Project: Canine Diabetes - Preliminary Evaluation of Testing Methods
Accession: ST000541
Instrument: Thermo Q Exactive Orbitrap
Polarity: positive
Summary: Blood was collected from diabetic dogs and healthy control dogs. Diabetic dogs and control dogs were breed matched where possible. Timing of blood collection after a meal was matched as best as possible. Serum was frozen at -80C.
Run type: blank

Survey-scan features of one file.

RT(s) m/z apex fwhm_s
1031 95.024 6.3e4 2
1031 91.029 4.3e5 2
1031 106.052 2.3e5 2
1031 95.050 1.3e5 2
1031 153.077 1.0e5 7
1031 81.065 6.6e4 1
1031 123.117 1.2e5 2
1033 149.129 6.7e4 3
1037 161.139 6.1e4 1
1037 152.082 3.6e5 7
1037 154.092 2.2e5 5
1037 135.037 2.1e5 3
1037 85.052 1.3e5 4
1037 161.028 1.2e5 2
1037 137.086 1.0e5 6
1037 124.063 9.3e4 7
1037 149.034 8.1e4 2
1037 161.134 7.4e4 4
1037 94.028 6.9e4 3
1037 134.916 6.7e4 1
1039 86.023 1.2e5 2
1040 111.075 7.6e4 7
1040 118.052 7.0e4 6
1040 91.029 3.4e5 6
1040 135.121 1.5e5 3
1042 86.024 1.9e5 3
1048 86.023 2.8e5 3
